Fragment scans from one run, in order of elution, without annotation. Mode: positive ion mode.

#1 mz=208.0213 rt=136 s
197.0340:0.231|190.9643:0.047|189.0071:0.099|180.0269:0.068|179.0232:0.727|167.0300:0.066|162.9690:0.047|162.0163:0.105|161.0125:1.000|143.0019:0.193|133.0179:0.045|120.9814:0.055|102.9709:0.163|92.9869:0.021|84.9605:0.483|74.9761:0.114|56.9657:0.173|55.0190:0.035

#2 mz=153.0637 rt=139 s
153.0638:1.000|135.9455:0.058|125.0030:0.066|107.9507:0.042|97.0083:0.131|92.0478:0.688|88.9532:0.038|55.9354:0.042

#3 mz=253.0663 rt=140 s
233.0600:0.116|207.0623:0.039|197.0349:0.038|191.0898:0.306|190.1064:0.069|185.0400:0.263|184.9691:0.063|179.0296:0.043|178.1054:0.059|167.0297:1.000|165.0344:0.188|155.0295:0.037|153.0509:0.252|151.0547:0.029|140.0685:0.127|139.0349:0.114|130.8757:0.028|99.0038:0.038|84.9604:0.027|62.0473:0.028|59.0501:0.040

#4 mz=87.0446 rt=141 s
87.0444:0.029|79.0183:0.046|69.0341:0.035|59.0499:0.129|56.9655:1.000

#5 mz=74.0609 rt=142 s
74.0608:1.000|58.0295:0.065|57.5369:0.014|57.0344:0.220|56.9657:0.668|56.9431:0.080|56.0503:0.262|55.9353:0.033|55.0551:0.032

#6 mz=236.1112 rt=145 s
236.1111:0.147|192.1211:0.040|191.1101:0.142|191.0923:0.024|190.1059:1.000|174.1114:0.105|172.0952:0.025|162.1107:0.029|162.0891:0.073|160.0733:0.077|156.0777:0.023|147.0668:0.139|146.0605:0.025|109.0878:0.027

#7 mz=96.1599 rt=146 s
88.0240:0.310|80.0139:0.047|79.0187:0.182|78.9979:0.233|70.0296:0.022|70.0135:0.026|69.0455:0.029|69.0342:0.028|68.0505:0.028|62.9908:0.028|60.9873:0.108|56.9657:1.000|55.0550:0.027

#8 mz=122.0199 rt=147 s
122.0197:0.354|105.0342:0.029|105.0039:0.119|102.9709:0.253|99.0041:0.023|97.0083:0.108|86.9934:0.026|85.9639:0.022|84.9605:1.000|79.0551:0.024|56.9658:0.117

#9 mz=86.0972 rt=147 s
86.0972:1.000|69.0708:0.066|56.9658:0.236

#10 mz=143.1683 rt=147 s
120.9814:0.071|102.9709:0.199|84.9605:1.000|56.9658:0.035

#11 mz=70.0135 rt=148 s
68.0503:0.062|67.5108:0.305|64.4127:0.040|56.9657:1.000|52.3258:0.043

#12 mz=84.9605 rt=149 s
84.9605:0.519|71.9528:0.071|56.9657:1.000|56.0504:0.025

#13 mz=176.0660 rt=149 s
176.0664:1.000|158.9606:0.055|158.0818:0.048|158.0035:0.068|157.9742:0.059|153.9562:0.358|146.9617:0.760|135.9458:0.252|129.9794:0.204|128.9512:0.644|125.9613:0.160|125.0031:0.682|114.9723:0.198|112.0766:0.168|111.9690:0.158|106.9926:0.193|97.0085:0.090|93.1265:0.036|90.9482:0.053|88.9690:0.051|84.9604:0.058|56.9657:0.049|55.9352:0.194

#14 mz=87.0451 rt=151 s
87.0447:0.028|79.0186:0.081|69.0343:0.024|56.9657:1.000

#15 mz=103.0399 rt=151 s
84.9604:1.000|71.9527:0.027|58.0660:0.021|56.9657:0.395

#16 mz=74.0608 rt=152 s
74.0607:1.000|66.1350:0.016|58.0295:0.041|57.0344:0.252|56.9656:0.738|56.9431:0.110|56.0503:0.232|55.9351:0.031|55.0552:0.029

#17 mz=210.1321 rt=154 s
210.1315:0.199|186.9657:0.269|146.0940:0.109|120.9813:0.087|118.0659:1.000|102.9712:0.315|84.9606:0.975|84.0173:0.067|80.9489:0.066|74.9761:0.074|56.9657:0.128

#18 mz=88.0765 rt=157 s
88.0765:0.050|79.0187:0.052|56.9657:1.000

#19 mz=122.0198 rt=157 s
122.0198:0.345|105.0342:0.021|105.0039:0.117|102.9709:0.248|99.0042:0.023|97.0083:0.105|86.9935:0.029|85.9639:0.025|84.9605:1.000|56.9658:0.127

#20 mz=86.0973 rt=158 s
86.0972:0.099|71.9529:0.061|71.0739:0.031|69.0708:0.046|69.0344:0.102|58.9618:0.028|58.0661:0.026|56.9658:1.000

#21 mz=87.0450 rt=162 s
79.0187:0.051|56.9658:1.000

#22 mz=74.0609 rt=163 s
74.0607:1.000|58.0295:0.040|57.0455:0.042|57.0344:0.283|56.9656:0.733|56.9430:0.150|56.0503:0.307|55.9351:0.027|55.0550:0.034|52.1707:0.024

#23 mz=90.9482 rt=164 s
90.9482:0.053|88.0237:0.113|79.0184:0.066|74.9761:0.020|72.9378:0.085|72.0815:0.020|60.9585:0.044|56.9656:1.000

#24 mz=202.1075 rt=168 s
202.1076:1.000|190.9644:0.044|184.9702:0.250|178.9572:0.361|177.9571:0.590|175.9950:0.055|175.0546:0.042|172.9529:0.056|159.9697:0.054|157.9837:0.071|156.9758:0.314|155.9752:0.626|150.9797:0.045|137.9645:0.064|132.9689:0.048|132.9595:0.198|131.9747:0.058|117.9804:0.166|113.9642:0.052|111.9687:0.039|84.9604:0.048|83.0740:0.040

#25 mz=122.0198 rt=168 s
122.0197:0.345|105.0039:0.120|102.9709:0.242|99.0039:0.023|97.0083:0.090|95.0499:0.020|86.9934:0.030|85.9638:0.027|84.9604:1.000|79.0551:0.022|56.9657:0.131

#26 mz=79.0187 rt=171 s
76.5160:0.453|67.5107:0.281|58.5054:0.039|56.9657:1.000

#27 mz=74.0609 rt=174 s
74.0608:1.000|68.3518:0.020|59.2642:0.019|58.0297:0.030|57.0345:0.287|56.9657:0.800|56.9431:0.091|56.0504:0.278|55.9355:0.034|50.1598:0.022

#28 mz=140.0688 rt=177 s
140.0683:1.000|137.9836:0.051|129.9789:0.023|128.9783:0.023|122.0196:0.035|120.9813:0.045|117.9665:0.047|116.9662:0.517|115.9704:0.019|114.0892:0.123|111.9687:0.038|102.9708:0.105|98.9559:0.035|85.9636:0.021|84.9604:0.507|80.9457:0.096|74.0972:0.640|56.9657:0.043

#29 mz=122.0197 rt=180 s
122.0197:0.372|105.0341:0.024|105.0038:0.123|102.9709:0.257|99.0039:0.021|97.0083:0.104|86.9934:0.025|85.9639:0.023|84.9605:1.000|79.0550:0.020|56.9657:0.123

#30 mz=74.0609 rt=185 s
74.0608:1.000|70.0264:0.023|63.3257:0.025|58.0296:0.096|57.0344:0.404|56.9656:0.886|56.9431:0.112|56.0503:0.255|55.9351:0.022|55.0551:0.034|54.2311:0.026

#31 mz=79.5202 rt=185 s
76.5158:0.462|67.5106:0.259|58.5055:0.038|56.9656:1.000

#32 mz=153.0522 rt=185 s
153.0519:0.470|137.9836:0.119|135.9555:0.094|135.9457:0.640|128.9785:0.087|125.9611:0.115|125.0026:0.797|106.9920:0.065|97.0080:1.000|90.9481:0.139|88.9529:0.246|72.9375:0.081|55.9352:0.453

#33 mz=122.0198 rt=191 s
122.0197:0.331|105.0039:0.129|102.9709:0.240|97.0083:0.087|86.9934:0.029|85.9638:0.021|84.9605:1.000|56.9657:0.128

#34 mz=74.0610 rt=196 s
74.0609:1.000|58.0297:0.052|57.0456:0.034|57.0345:0.241|56.9658:0.952|56.9430:0.096|56.0505:0.310|55.9354:0.046|55.0553:0.042

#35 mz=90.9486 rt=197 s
90.9486:0.061|88.0240:0.089|79.0187:0.063|72.9381:0.095|60.9587:0.040|56.9658:1.000

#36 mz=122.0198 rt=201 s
122.0199:0.322|105.0454:0.029|105.0040:0.112|102.9710:0.252|97.0084:0.088|95.0499:0.523|86.9936:0.028|85.9639:0.022|84.9606:1.000|56.9658:0.128

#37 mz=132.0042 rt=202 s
122.0198:0.069|120.9817:0.038|113.9644:0.398|108.9590:0.256|105.0042:0.053|102.9712:0.086|90.9485:0.663|90.9042:0.045|86.0973:0.664|84.9606:0.291|72.9381:1.000|69.0707:0.020|56.9659:0.070

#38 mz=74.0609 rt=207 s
74.0608:1.000|67.8498:0.026|58.0297:0.054|57.0344:0.302|56.9657:0.865|56.9431:0.139|56.0503:0.313|55.9354:0.061|55.0550:0.040|54.9586:0.027

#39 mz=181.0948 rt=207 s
165.0548:0.407|163.0844:0.023|147.0442:0.175|136.0758:1.000|123.0444:0.372|119.0495:0.183|111.9688:0.023|91.0549:0.047|84.9604:0.021

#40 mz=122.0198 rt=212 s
122.0195:0.330|105.0340:0.021|105.0037:0.123|102.9707:0.258|99.0038:0.024|97.0081:0.098|86.9932:0.031|85.9636:0.022|84.9603:1.000|56.9656:0.123

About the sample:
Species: Equus caballus
This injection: method: dd-MS2 acquisition; health: equine metabolic syndrome; material: blood plasma
Study: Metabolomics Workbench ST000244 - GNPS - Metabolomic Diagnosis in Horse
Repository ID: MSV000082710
